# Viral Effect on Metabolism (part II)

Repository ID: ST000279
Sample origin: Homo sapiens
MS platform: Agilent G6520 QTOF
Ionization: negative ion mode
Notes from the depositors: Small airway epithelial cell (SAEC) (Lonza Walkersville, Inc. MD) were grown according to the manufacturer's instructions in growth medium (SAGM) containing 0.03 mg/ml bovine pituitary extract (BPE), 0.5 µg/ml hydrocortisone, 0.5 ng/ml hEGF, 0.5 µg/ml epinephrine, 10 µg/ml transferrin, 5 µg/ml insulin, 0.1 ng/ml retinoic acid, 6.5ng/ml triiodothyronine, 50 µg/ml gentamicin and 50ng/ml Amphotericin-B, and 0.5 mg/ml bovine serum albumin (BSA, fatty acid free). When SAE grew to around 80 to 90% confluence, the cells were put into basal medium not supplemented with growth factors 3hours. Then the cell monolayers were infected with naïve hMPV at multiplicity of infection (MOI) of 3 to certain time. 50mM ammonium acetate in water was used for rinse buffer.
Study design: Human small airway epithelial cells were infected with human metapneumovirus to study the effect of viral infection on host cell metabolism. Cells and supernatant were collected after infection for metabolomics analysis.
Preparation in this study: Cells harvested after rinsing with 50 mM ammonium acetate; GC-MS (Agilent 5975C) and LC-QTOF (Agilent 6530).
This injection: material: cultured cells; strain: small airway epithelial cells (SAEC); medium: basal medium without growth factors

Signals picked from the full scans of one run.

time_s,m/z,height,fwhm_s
618,1139.270,1.0e3,31
619,425.060,2.7e3,26
619,641.090,1.8e3,42
619,205.059,1.1e3,44
619,399.029,1.0e3,47
619,441.036,1.0e3,22
620,359.031,2.5e3,18
620,670.177,2.2e3,41
620,505.080,1.9e3,34
620,377.044,1.5e3,13
620,702.376,1.3e3,32
620,390.119,1.1e3,20
620,729.396,9.9e2,17
621,863.491,3.0e3,25
621,689.396,3.0e3,28
621,704.370,2.4e3,28
621,663.078,1.7e3,22
621,1013.146,1.5e3,14
621,633.298,1.5e3,43
621,991.164,1.4e3,19
621,929.165,1.3e3,21
621,866.458,1.2e3,36
621,368.977,1.1e3,5
621,430.973,9.9e2,21
622,381.007,2.6e3,9
622,837.475,2.0e3,26
622,865.469,1.8e3,29
622,313.080,1.8e3,38
622,663.376,1.6e3,19
622,719.401,1.6e3,17
622,315.043,1.5e3,65
622,619.111,1.4e3,40
622,901.171,1.3e3,26
622,676.353,1.3e3,34
622,730.393,1.1e3,32
622,448.048,1.1e3,28
622,565.103,1.0e3,20
622,692.161,1.0e3,16
622,479.176,1.0e3,8
623,422.993,2.1e3,24
623,688.372,2.0e3,36
623,467.149,1.4e3,48
623,745.416,1.3e3,30
623,661.090,1.2e3,25
623,703.381,1.2e3,15
623,1035.122,1.2e3,14
623,747.054,1.1e3,15
623,859.029,1.0e3,17
623,646.353,1.0e3,22
624,705.387,1.9e3,27
624,717.399,1.8e3,22
624,690.384,1.8e3,29
624,493.123,1.6e3,51
624,258.057,1.5e3,30
624,730.384,1.3e3,14
624,776.145,1.3e3,16
624,683.072,1.1e3,20
624,670.355,1.0e3,24
624,138.018,9.8e2,40
624,463.002,9.8e2,8
625,419.051,2.5e3,42
625,516.062,1.9e3,16
625,718.392,1.6e3,24
625,529.039,1.6e3,23
625,674.358,1.5e3,24
625,672.374,1.2e3,37
625,589.065,1.2e3,18
625,733.399,1.1e3,17
626,793.056,1.9e3,14
626,365.264,1.6e3,166
626,647.347,1.4e3,23
626,553.005,1.2e3,21
626,530.966,1.1e3,22
627,590.253,2.6e3,49
627,527.145,2.5e3,20
627,518.185,2.4e3,52
627,687.095,1.6e3,13
627,691.380,1.5e3,23
627,715.408,1.4e3,24
628,538.046,1.6e3,14
628,462.993,1.4e3,11
628,562.253,1.1e3,40
628,525.007,1.1e3,18
629,660.948,2.1e3,18
629,526.968,1.4e3,22
629,682.933,1.4e3,12
629,407.021,1.4e3,15
629,130.044,1.2e3,24
629,222.929,1.1e3,5
630,359.026,1.8e3,11
630,682.928,1.7e3,18
630,580.345,1.7e3,18
630,472.004,1.4e3,15
630,387.024,1.3e3,47
630,548.212,1.3e3,11
630,194.985,1.3e3,15
630,371.077,1.1e3,17
631,195.085,3.0e3,31
631,410.987,2.0e3,13
631,211.064,1.5e3,88
